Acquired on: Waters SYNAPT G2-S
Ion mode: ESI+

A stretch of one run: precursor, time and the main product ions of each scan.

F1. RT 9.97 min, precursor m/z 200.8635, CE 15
major (over 15%): m/z 148.076; 173.109; 188.105; 135.095; 145.078; 160.098; 104.051; 147.079; 148.087; 186.104; 105.070; 157.088; 171.100

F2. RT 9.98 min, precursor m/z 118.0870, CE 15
major (over 15%): m/z 118.086

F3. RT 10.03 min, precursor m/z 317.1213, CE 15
major (over 15%): m/z 317.123; 255.148; 184.888; 151.875; 291.834; 303.117; 156.080; 229.051; 122.105; 141.105
minor (up to 15%): m/z 180.904; 204.081; 232.108; 144.933; 107.053; 155.088; 185.089; 214.120; 216.998; 256.132; 260.162

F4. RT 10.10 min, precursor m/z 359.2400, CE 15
major (over 15%): m/z 359.239
minor (up to 15%): m/z 326.965; 136.107; 177.129; 248.165; 119.088; 256.180; 314.208; 306.128; 243.157; 158.965; 176.068; 156.089; 268.303; 105.069; 313.198; 181.103; 185.113; 288.152; 226.947; 255.156; 311.080

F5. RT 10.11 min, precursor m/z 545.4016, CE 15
major (over 15%): m/z 545.398; 278.939; 266.855; 337.987; 232.814; 462.922
minor (up to 15%): m/z 272.872; 274.800; 362.375; 197.049; 216.844; 223.969; 364.995; 424.817; 147.082; 300.791; 307.204; 442.736; 478.172; 361.177; 113.997; 210.997; 225.284; 478.235

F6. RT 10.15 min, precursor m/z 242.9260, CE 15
major (over 15%): m/z 174.103; 199.094; 193.949; 182.074; 214.136; 224.110; 125.892; 191.080; 178.071; 200.116; 120.056; 107.086; 162.108; 171.079; 228.158; 161.953; 188.077; 199.810; 201.111; 227.102; 229.139; 163.068; 166.174; 126.013; 214.044; 120.068; 180.990; 189.085; 195.856; 148.083

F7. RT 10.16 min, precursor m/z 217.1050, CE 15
major (over 15%): m/z 217.101; 132.079; 160.086; 190.097; 181.888; 117.058; 156.083; 148.099; 174.102; 203.077; 128.061; 199.120; 125.965; 162.065; 163.034; 152.146; 158.058; 143.075; 194.120; 132.057; 150.093; 201.127

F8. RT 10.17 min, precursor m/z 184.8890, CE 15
major (over 15%): m/z 148.087; 130.070; 146.069; 169.815; 172.084; 169.074; 160.084; 130.065

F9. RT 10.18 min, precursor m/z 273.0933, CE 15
major (over 15%): m/z 171.120; 115.095; 233.080; 174.122; 147.065; 196.114; 231.151; 256.147; 137.083; 200.107; 226.100; 257.184; 159.078; 132.904; 160.113; 146.153; 163.087; 273.093; 247.118; 150.103

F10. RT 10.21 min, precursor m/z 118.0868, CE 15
major (over 15%): m/z 101.721

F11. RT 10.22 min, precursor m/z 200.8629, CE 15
major (over 15%): m/z 148.085; 173.123; 178.805; 133.091; 145.075; 173.108; 157.061; 147.082; 147.090; 134.084; 160.096; 162.088

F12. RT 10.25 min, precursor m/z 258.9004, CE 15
major (over 15%): m/z 180.176; 244.145; 146.073; 247.089; 132.059; 148.114; 124.089; 147.117; 150.106; 178.093; 216.137; 111.962; 198.093; 200.119; 201.127; 215.130

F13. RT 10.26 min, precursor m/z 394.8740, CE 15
major (over 15%): m/z 356.154; 170.998; 156.980; 235.801; 264.145; 173.008; 215.142; 373.442; 184.885; 244.000; 134.094; 164.927; 185.046; 187.008; 343.101; 112.971; 148.088; 169.054; 310.201; 147.069; 357.265

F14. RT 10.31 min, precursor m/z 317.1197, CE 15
major (over 15%): m/z 317.124; 198.130; 154.069; 253.140; 228.151; 135.094; 208.156; 176.002; 110.092; 204.063; 258.944; 190.074; 191.948

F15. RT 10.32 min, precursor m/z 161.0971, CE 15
major (over 15%): m/z 107.063; 121.079; 148.084; 150.024; 120.077; 135.095; 103.021; 134.099

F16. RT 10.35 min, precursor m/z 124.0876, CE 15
major (over 15%): m/z 124.088

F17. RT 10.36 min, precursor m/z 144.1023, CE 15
major (over 15%): m/z 144.104; 103.955; 144.098

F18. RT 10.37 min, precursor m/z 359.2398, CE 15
major (over 15%): m/z 359.241
minor (up to 15%): m/z 303.142; 268.300; 313.201; 319.171; 232.207; 288.195; 301.218; 216.835; 292.148; 234.936; 304.100; 155.964; 250.969; 356.867; 317.172; 260.833

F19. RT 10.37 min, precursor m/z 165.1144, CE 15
major (over 15%): m/z 150.024; 124.086; 148.119; 142.070; 134.147; 120.082; 110.072; 151.053; 131.073

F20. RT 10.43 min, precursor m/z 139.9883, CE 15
major (over 15%): m/z 100.957; 138.025; 112.996

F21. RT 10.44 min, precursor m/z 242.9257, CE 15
major (over 15%): m/z 132.079; 203.001; 116.976; 227.074; 129.068; 177.113; 146.075; 161.092; 185.126; 181.179; 169.089; 226.081; 116.961

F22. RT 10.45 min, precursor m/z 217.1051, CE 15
major (over 15%): m/z 128.064; 135.957; 151.035; 170.095; 162.104; 120.056; 162.075; 187.085; 160.087; 177.104

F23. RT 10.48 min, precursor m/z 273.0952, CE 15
major (over 15%): m/z 261.267; 188.205; 246.228; 131.061; 217.176; 162.090; 158.097; 218.108; 129.070; 256.154; 119.849; 189.144; 224.860; 224.929; 230.193; 204.087; 187.153; 246.840; 140.005; 150.105; 162.105; 170.059; 203.075

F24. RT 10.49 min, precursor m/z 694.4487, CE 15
major (over 15%): m/z 694.445; 311.296; 464.047; 292.894; 129.074; 354.818; 272.043; 312.303
minor (up to 15%): m/z 417.256; 311.305; 406.806; 601.272; 219.831; 404.826; 427.661; 658.527; 661.858; 218.924; 406.137; 525.227; 351.949; 356.883; 385.764; 472.483; 496.280; 286.846; 362.795; 422.731; 168.925; 312.294; 500.844; 400.773; 608.538; 201.864; 409.018; 128.066

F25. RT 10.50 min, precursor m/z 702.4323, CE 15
major (over 15%): m/z 702.434; 672.425; 457.496; 311.286; 511.153; 669.456; 523.740; 639.819; 431.698; 663.374; 562.309; 226.950; 550.469; 659.081; 663.444; 234.895; 482.081; 358.747; 477.703; 598.609; 184.071; 538.497; 566.744; 345.173; 628.049; 139.916; 527.343; 228.129; 445.117; 452.781; 312.900; 360.792; 363.902; 377.847; 505.168; 349.940

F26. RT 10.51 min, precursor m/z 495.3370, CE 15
major (over 15%): m/z 495.341; 199.131; 460.124; 364.800; 226.954
minor (up to 15%): m/z 342.814; 282.011; 244.921; 176.055; 342.847; 457.329; 157.062; 272.809; 435.278; 227.024; 258.821; 318.778; 148.001; 170.943; 217.809; 298.928

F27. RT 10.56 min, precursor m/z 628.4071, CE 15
major (over 15%): m/z 628.408; 281.052; 190.187; 324.818; 122.925; 429.092; 223.063; 408.797; 207.032; 226.952; 272.869; 368.775; 549.430; 370.837; 384.259; 356.065; 112.898; 572.392; 493.345; 450.850; 358.888; 334.956; 234.869; 355.066; 624.967; 471.723; 226.284; 380.732; 388.245; 148.961; 158.970; 262.246; 479.317; 479.766; 289.928; 372.099

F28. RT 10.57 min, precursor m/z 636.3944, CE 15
major (over 15%): m/z 283.266; 148.039; 252.962; 525.191; 185.129; 310.315; 491.333; 470.129; 375.143; 469.921; 226.953; 368.196; 371.908; 339.830; 406.207; 581.258; 454.738; 455.909; 283.889; 335.733; 484.401; 606.897; 170.971; 184.887; 401.892; 443.192; 233.194; 460.874; 283.259

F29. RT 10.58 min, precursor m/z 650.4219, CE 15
major (over 15%): m/z 106.950; 357.148; 463.133; 534.868; 238.882; 585.208; 242.013; 170.946; 316.796; 421.221; 562.920; 638.651; 227.209; 232.810; 322.836; 378.902; 408.793; 108.948; 320.862; 377.745; 394.707; 543.932; 242.924; 387.139; 496.705; 499.302; 511.758; 582.657; 107.110; 240.832; 354.833; 389.216; 412.841; 452.189; 452.737; 480.673

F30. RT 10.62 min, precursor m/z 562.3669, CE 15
major (over 15%): m/z 562.371
minor (up to 15%): m/z 538.694; 375.082; 164.208; 122.927; 303.908; 526.415; 550.506; 389.245; 530.072; 168.939; 267.742; 348.992; 509.307; 428.220; 270.869; 407.097; 267.843; 259.091; 350.128; 498.060; 526.520; 132.991; 242.154; 494.592; 512.906; 543.281; 269.238; 359.168; 397.901; 521.470; 469.235; 488.445; 508.287; 517.690; 184.888

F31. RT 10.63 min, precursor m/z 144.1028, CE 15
major (over 15%): m/z 144.104; 105.956; 117.055; 103.058; 131.064

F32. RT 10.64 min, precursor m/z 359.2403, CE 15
major (over 15%): m/z 359.244; 359.237
minor (up to 15%): m/z 185.240; 248.937; 108.069; 318.245; 277.034; 110.962; 315.143; 250.765; 169.991; 164.926; 328.074; 224.037; 292.053; 279.100

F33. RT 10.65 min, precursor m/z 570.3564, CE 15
major (over 15%): m/z 216.835; 232.811; 106.947; 162.048; 321.048; 301.151; 387.250; 289.145; 277.947; 114.895; 301.209; 222.907; 240.856; 244.905; 232.821; 488.817; 311.296; 372.793; 387.793; 200.864; 261.813; 564.352; 252.785

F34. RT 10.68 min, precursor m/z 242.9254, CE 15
major (over 15%): m/z 188.096; 187.098; 215.123; 195.107; 225.101; 211.056; 177.113; 238.878; 218.145; 232.098; 155.059; 186.914; 117.012; 135.069; 151.097; 217.169; 148.071; 159.120; 160.101; 175.123; 131.979; 156.072; 110.087; 169.835; 226.110; 228.119; 193.103

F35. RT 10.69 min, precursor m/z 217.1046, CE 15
major (over 15%): m/z 133.930; 161.189; 115.054; 124.094; 144.077; 135.092; 143.077; 108.047; 186.079; 161.082; 204.086; 217.105; 145.089; 119.086; 144.084; 145.082; 146.070

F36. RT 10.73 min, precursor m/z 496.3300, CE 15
major (over 15%): m/z 207.023; 171.104; 458.808; 185.117; 241.803; 266.839; 184.977; 178.026; 479.387; 232.811; 323.183; 158.962; 269.927; 399.199; 142.969; 416.144; 186.914; 270.064; 294.815

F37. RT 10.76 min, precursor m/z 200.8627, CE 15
major (over 15%): m/z 189.121; 161.042; 160.117; 176.095; 149.902; 117.060; 174.091; 188.081; 146.086; 148.085; 162.101

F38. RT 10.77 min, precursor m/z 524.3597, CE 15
major (over 15%): m/z 524.364; 184.889
minor (up to 15%): m/z 499.091; 140.071; 238.818; 326.792; 512.211; 237.123; 106.950; 136.014; 185.891; 435.393; 240.005; 184.882; 339.291; 437.033; 496.474; 119.048; 343.206; 350.114; 461.456; 255.980; 384.136; 191.091; 401.210; 485.344; 458.822; 202.908; 226.226; 306.873; 327.045; 398.865; 322.790; 501.808; 145.101; 278.209

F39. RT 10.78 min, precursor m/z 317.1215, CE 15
major (over 15%): m/z 317.122; 292.109; 120.089; 171.118; 260.085
minor (up to 15%): m/z 239.126; 244.882; 178.962; 222.131; 200.862; 186.089; 189.150; 229.142; 157.991

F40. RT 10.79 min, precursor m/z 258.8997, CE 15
major (over 15%): m/z 109.077; 221.108; 218.201; 162.107; 153.067; 213.090; 196.074; 204.150; 172.111; 119.067; 190.092; 201.147; 217.086; 175.127; 221.066
